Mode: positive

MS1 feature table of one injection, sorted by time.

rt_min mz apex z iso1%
15.42 678.692 2.3e1 - -
15.42 188.981 1.7e1 - -
15.42 653.667 1.6e1 - -
15.42 102.508 1.1e1 - -
15.42 137.965 1.1e1 - -
15.43 548.518 4.6e1 - -
15.43 526.529 3.7e1 - -
15.43 588.542 2.9e1 - -
15.43 496.489 2.6e1 - -
15.43 587.521 2.1e1 - -
15.43 241.887 1.5e1 - -
15.43 113.965 1.3e1 - -
15.43 928.266 1.1e1 - -
15.43 712.661 1.1e1 - -
15.44 610.608 4.4e1 - -
15.44 520.480 2.9e1 - -
15.44 541.198 2.9e1 - -
15.44 577.551 2.5e1 - -
15.44 498.496 2.5e1 - -
15.44 645.601 2.2e1 - -
15.44 642.585 2.2e1 - -
15.44 256.914 2.2e1 - -
15.44 927.240 1.7e1 - -
15.44 601.554 1.6e1 - -
15.44 705.706 1.4e1 - -
15.45 524.515 5.3e1 - -
15.45 560.520 3.9e1 - -
15.45 632.606 3.5e1 - -
15.45 676.672 3.4e1 - -
15.45 529.252 2.3e1 - -
15.45 586.539 2.2e1 - -
15.45 494.813 2.2e1 - -
15.45 617.587 2.0e1 - -
15.45 399.311 1.7e1 - -
15.45 629.578 1.3e1 - -
15.45 170.095 9.2e0 - -
15.46 664.681 3.5e1 - -
15.46 494.466 3.2e1 - -
15.46 624.645 3.0e1 - -
15.46 659.630 1.7e1 - -
15.47 551.531 2.9e1 - -
15.47 565.552 2.7e1 - -
15.47 535.504 1.6e1 - -
15.48 634.616 4.7e1 - -
15.48 620.602 4.2e1 - -
15.48 508.487 3.3e1 - -
15.48 686.642 2.3e1 - -
15.48 182.191 2.0e1 - -
15.48 504.458 1.5e1 - -
15.48 545.484 1.0e1 - -
15.48 618.596 4.1e1 - -
15.48 637.643 2.7e1 - -
15.48 688.661 2.5e1 - -
15.48 505.260 2.3e1 - -
15.48 549.519 1.9e1 - -
15.49 636.648 4.2e1 - -
15.49 512.524 2.7e1 - -
15.49 508.269 2.5e1 - -
15.49 686.659 2.5e1 - -
15.49 511.499 2.5e1 - -
15.49 113.517 1.7e1 - -
15.49 530.480 1.3e1 - -
15.49 378.324 1.2e1 - -
15.50 536.520 4.8e1 - -
15.50 563.528 2.7e1 - -
15.50 605.585 2.5e1 - -
15.50 157.082 1.0e1 - -
15.51 522.497 4.3e1 - -
15.51 660.640 3.7e1 - -
15.51 165.988 3.7e1 - -
15.51 621.610 2.9e1 - -
15.51 605.573 2.9e1 - -
15.51 603.571 2.6e1 - -
15.51 158.967 2.3e1 - -
15.51 514.521 1.9e1 - -
15.51 612.635 1.5e1 - -
15.51 454.426 1.2e1 - -
15.52 632.620 3.5e1 - -
15.52 652.667 2.9e1 - -
15.52 649.644 2.2e1 - -
15.52 569.587 2.2e1 - -
15.52 468.442 1.6e1 - -
15.52 521.476 1.5e1 - -
15.52 472.332 1.1e1 - -
15.53 636.637 4.7e1 - -
15.53 534.497 4.3e1 1 50
15.53 165.993 3.6e1 - -
15.53 539.538 3.0e1 - -
15.53 586.527 2.6e1 - -
15.53 138.976 2.2e1 - -
15.53 406.330 1.1e1 - -
15.53 524.508 5.4e1 - -
15.53 576.550 4.9e1 - -
15.53 664.665 3.6e1 - -
15.53 496.488 2.9e1 - -
15.53 678.693 2.2e1 - -
15.54 592.573 5.5e1 - -
15.54 670.640 2.5e1 - -
15.54 494.808 2.1e1 - -
15.54 103.959 2.1e1 - -
15.54 684.659 1.9e1 - -
15.54 117.965 1.6e1 - -
15.54 450.375 1.3e1 - -
15.54 696.631 1.3e1 - -
15.54 667.685 1.3e1 - -
15.54 443.338 1.2e1 - -
15.55 566.568 5.5e1 - -
15.55 644.603 4.0e1 - -
15.55 633.607 2.1e1 - -
15.55 523.499 1.9e1 - -
15.55 927.239 1.7e1 - -
15.55 687.663 1.4e1 - -
15.55 521.491 1.1e1 - -
15.56 313.273 4.2e1 - -
15.56 638.644 3.5e1 - -
15.56 520.477 3.1e1 - -
15.56 628.579 2.8e1 - -
15.56 591.558 2.5e1 - -
15.56 631.608 2.1e1 - -
15.56 301.143 2.0e1 - -
15.56 497.490 1.5e1 - -
15.56 712.675 1.4e1 - -
15.57 223.987 3.4e1 - -
15.57 506.469 2.6e1 - -
15.57 691.677 1.9e1 - -
15.57 519.477 1.4e1 - -
15.57 621.433 1.2e1 - -
15.58 596.607 4.3e1 - -
15.58 672.651 3.8e1 - -
15.58 567.568 3.2e1 - -
15.58 674.643 3.1e1 - -
15.58 647.637 2.6e1 - -
15.58 569.577 2.2e1 - -
15.58 619.592 2.1e1 - -
15.58 702.685 2.0e1 - -
15.59 526.537 4.6e1 - -
15.59 660.653 3.5e1 - -
15.59 532.483 3.2e1 - -
15.59 607.591 3.1e1 - -
15.59 413.269 2.4e1 - -
15.59 584.612 2.1e1 - -
15.59 511.509 1.8e1 - -
15.59 226.947 1.3e1 - -
15.59 701.669 1.3e1 - -
15.59 632.608 4.7e1 - -
15.59 624.638 4.5e1 - -
15.59 588.549 4.4e1 - -
15.59 646.624 4.1e1 - -
15.59 650.657 4.0e1 - -
15.59 560.525 3.6e1 - -
15.59 512.521 3.5e1 - -
15.59 482.468 2.5e1 - -
15.59 138.981 2.2e1 - -
15.59 561.517 2.2e1 - -
15.59 273.169 1.8e1 - -
15.59 682.622 1.7e1 - -
15.59 136.023 1.4e1 - -
15.59 657.610 1.3e1 - -
15.59 224.995 1.3e1 - -
15.59 742.708 1.1e1 - -
15.60 621.607 3.5e1 - -
15.60 542.559 2.4e1 - -
15.60 157.083 1.0e1 - -
15.60 149.025 1.0e1 - -
15.61 579.563 3.2e1 - -
15.61 577.544 2.9e1 - -
15.61 688.672 2.7e1 - -
15.61 572.521 2.6e1 - -
15.61 629.573 2.4e1 - -
15.61 692.692 2.4e1 - -
15.61 541.538 2.3e1 - -
15.61 659.629 2.0e1 - -
15.61 617.577 2.0e1 - -
15.61 694.717 1.9e1 - -
15.61 113.968 1.4e1 - -
15.62 618.590 5.4e1 - -
15.62 539.540 3.4e1 - -
15.62 591.570 3.0e1 - -
15.62 563.544 3.0e1 - -
15.62 625.629 2.7e1 - -
15.62 643.596 1.6e1 - -
15.62 112.085 1.6e1 - -
15.62 339.344 1.4e1 - -
15.62 111.970 1.3e1 - -
15.62 486.499 1.2e1 - -
15.63 565.556 3.7e1 - -
15.63 690.687 2.7e1 - -
15.63 453.789 2.6e1 - -
15.63 555.557 2.5e1 - -
15.63 663.648 2.4e1 - -
15.63 301.151 1.9e1 - -
15.63 653.671 1.6e1 - -
15.63 720.739 1.1e1 - -
15.64 520.487 3.1e1 - -
15.64 637.646 3.0e1 - -
15.64 654.598 2.1e1 - -
15.64 927.222 1.8e1 - -
15.64 117.961 1.7e1 - -
15.64 114.015 1.7e1 - -
15.64 740.694 1.2e1 - -
